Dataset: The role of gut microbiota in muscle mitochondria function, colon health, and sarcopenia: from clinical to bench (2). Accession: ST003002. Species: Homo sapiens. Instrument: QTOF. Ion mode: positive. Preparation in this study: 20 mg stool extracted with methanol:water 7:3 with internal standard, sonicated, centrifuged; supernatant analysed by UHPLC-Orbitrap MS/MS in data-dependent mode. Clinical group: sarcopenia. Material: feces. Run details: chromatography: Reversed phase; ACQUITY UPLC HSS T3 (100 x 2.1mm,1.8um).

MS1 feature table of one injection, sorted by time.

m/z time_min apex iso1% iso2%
351.2 3.75 6.4e2 - -
100.1 3.75 3.1e2 - -
81.1 3.76 6.3e2 - -
95.0 3.76 5.2e2 - -
151.1 3.76 5.0e2 - -
335.2 3.76 4.0e2 - -
97.1 3.76 3.9e2 - -
267.2 3.76 3.4e2 - -
108.0 3.76 2.6e2 - -
347.2 3.76 2.6e2 - -
353.2 3.77 1.8e3 24 -
436.2 3.77 6.6e2 - -
333.1 3.77 3.3e2 - -
351.2 3.77 8.7e2 - -
113.1 3.77 6.2e2 - -
355.2 3.77 5.8e2 - -
295.2 3.77 5.0e2 - -
377.2 3.77 3.3e2 - -
70.0 3.77 3.0e2 - -
194.1 3.78 1.6e3 16 -
266.1 3.78 1.3e3 - -
127.1 3.78 4.1e2 - -
361.2 3.79 1.5e3 - -
339.2 3.79 1.5e3 21 -
453.3 3.79 1.2e3 - -
105.0 3.79 5.9e2 - -
349.2 3.79 3.9e2 - -
107.1 3.79 3.3e2 - -
416.2 3.79 2.4e2 - -
475.3 3.80 1.2e3 - -
249.1 3.80 6.5e2 - -
288.2 3.80 5.2e2 - -
163.1 3.80 3.5e2 - -
167.1 3.81 1.1e3 - -
209.1 3.81 8.6e2 - -
279.2 3.81 6.1e2 - -
255.1 3.81 3.9e2 - -
217.0 3.81 3.4e2 - -
163.1 3.81 3.3e2 - -
321.2 3.81 2.9e2 - -
137.1 3.81 2.9e2 - -
227.1 3.82 1.1e3 - -
378.2 3.82 7.3e2 - -
295.2 3.82 6.2e2 - -
652.4 3.82 1.7e3 28 -
657.4 3.82 6.3e2 - -
172.1 3.83 6.6e2 - -
107.1 3.83 3.9e2 - -
296.2 3.85 7.0e2 - -
81.1 3.85 6.5e2 - -
183.1 3.86 5.9e2 - -
95.1 3.86 5.6e2 - -
125.1 3.86 4.0e2 - -
197.1 3.87 7.6e2 - -
281.2 3.87 5.8e2 - -
109.1 3.87 5.7e2 - -
352.2 3.87 3.7e2 - -
71.0 3.87 2.8e2 - -
269.1 3.87 1.1e3 - -
181.1 3.87 8.4e2 - -
225.1 3.87 6.4e2 - -
295.1 3.87 6.2e2 - -
372.1 3.87 5.8e2 - -
623.3 3.87 4.4e2 - -
321.2 3.87 3.8e2 - -
421.3 3.87 3.4e2 - -
241.1 3.88 1.0e3 - -
566.4 3.88 8.7e2 - -
221.1 3.88 7.8e2 - -
291.1 3.88 7.7e2 - -
588.4 3.88 7.1e2 - -
211.1 3.88 4.4e2 - -
67.1 3.88 3.5e2 - -
191.0 3.88 3.0e2 - -
412.3 3.88 2.8e2 - -
235.2 3.89 1.4e3 - -
167.1 3.89 9.7e2 - -
81.1 3.89 6.3e2 - -
273.1 3.89 6.2e2 - -
194.1 3.89 3.4e2 - -
299.1 3.89 3.3e2 - -
347.1 3.90 7.5e2 - -
111.0 3.90 3.2e2 - -
696.4 3.91 1.2e3 28 -
259.2 3.91 6.3e2 - -
155.1 3.91 6.1e2 - -
71.0 3.91 3.7e2 - -
107.1 3.91 3.0e2 - -
137.0 3.91 2.8e2 - -
183.1 3.91 9.3e2 - -
324.1 3.91 4.1e2 - -
274.2 3.91 3.4e2 - -
125.1 3.93 4.8e2 - -
194.1 3.93 3.6e2 - -
153.1 3.93 3.5e2 - -
70.0 3.93 3.2e2 - -
553.3 3.93 2.5e2 - -
229.2 3.94 1.7e3 - -
296.2 3.94 8.6e2 - -
378.2 3.94 2.9e2 - -
108.0 3.94 2.8e2 - -
181.1 3.95 1.0e3 - -
251.2 3.95 8.8e2 - -
292.2 3.95 7.6e2 - -
197.1 3.95 6.4e2 - -
196.1 3.95 5.3e2 - -
85.1 3.95 3.9e2 - -
331.1 3.95 3.5e2 - -
347.2 3.96 1.6e3 21 -
126.1 3.96 5.7e2 - -
127.1 3.96 4.9e2 - -
123.1 3.96 4.7e2 - -
130.2 3.96 4.1e2 - -
365.2 3.96 2.7e2 - -
319.2 3.96 6.8e2 - -
255.2 3.96 4.3e2 - -
107.1 3.96 3.8e2 - -
180.1 3.96 3.3e2 - -
259.2 3.97 5.1e2 - -
323.2 3.97 4.6e2 - -
125.1 3.97 4.4e2 - -
137.1 3.97 3.4e2 - -
228.1 3.98 8.3e2 - -
182.1 3.98 7.9e2 - -
297.2 3.98 5.6e2 - -
360.2 3.98 4.7e2 - -
241.2 3.98 4.4e2 - -
740.5 3.99 8.1e2 - -
391.1 3.99 6.5e2 - -
164.1 4.00 1.6e3 - -
502.2 4.00 5.4e2 - -
220.2 4.00 5.4e2 - -
524.2 4.00 4.9e2 - -
255.1 4.00 4.7e2 - -
136.1 4.00 4.0e2 - -
301.1 4.00 3.5e2 - -
341.1 4.00 3.0e2 - -
202.1 4.01 1.1e3 - -
124.1 4.01 1.1e3 - -
319.2 4.01 1.0e3 - -
345.1 4.01 9.0e2 - -
635.3 4.01 7.3e2 - -
360.2 4.01 4.8e2 - -
166.1 4.01 4.8e2 - -
138.1 4.01 4.4e2 - -
593.3 4.01 3.4e2 - -
113.1 4.01 3.1e2 - -
361.2 4.01 6.5e2 - -
184.1 4.01 5.5e2 - -
79.1 4.01 4.4e2 - -
355.2 4.01 3.9e2 - -
295.2 4.02 8.2e2 - -
297.2 4.02 5.0e2 - -
195.1 4.02 4.4e2 - -
297.1 4.02 4.4e2 - -
212.1 4.02 4.1e2 - -
288.2 4.02 3.7e2 - -
278.0 4.02 3.2e2 - -
343.2 4.02 2.5e2 - -
394.2 4.03 1.0e3 - -
273.2 4.03 7.0e2 - -
303.2 4.03 6.7e2 - -
158.1 4.03 5.3e2 - -
237.1 4.03 5.2e2 - -
323.2 4.04 3.2e2 - -
253.1 4.05 6.6e2 - -
255.2 4.05 5.7e2 - -
126.1 4.05 5.0e2 - -
91.1 4.06 4.5e2 - -
176.1 4.06 7.1e2 - -
353.2 4.06 6.2e2 - -
625.3 4.06 6.0e2 - -
291.1 4.06 6.0e2 - -
784.5 4.06 5.7e2 - -
263.1 4.06 5.1e2 - -
356.2 4.06 4.1e2 - -
134.1 4.06 3.7e2 - -
208.1 4.06 3.4e2 - -
304.1 4.06 3.0e2 - -
160.0 4.06 2.6e2 - -
392.2 4.07 1.6e3 23 -
222.1 4.07 1.5e3 - -
244.0 4.07 8.3e2 - -
349.1 4.07 6.7e2 - -
333.1 4.07 5.3e2 - -
275.1 4.07 4.4e2 - -
377.2 4.07 3.7e2 - -
292.1 4.07 3.0e2 - -
206.1 4.08 7.3e2 - -
367.2 4.08 5.5e2 - -
118.1 4.08 3.9e2 - -
490.2 4.08 3.3e2 - -
285.1 4.08 2.9e2 - -
242.1 4.09 6.5e2 - -
665.3 4.11 1.6e3 39 -
635.3 4.11 9.1e2 - -
643.3 4.11 8.4e2 - -
330.2 4.11 4.3e2 - -
109.1 4.11 6.8e2 - -
141.1 4.11 5.0e2 - -
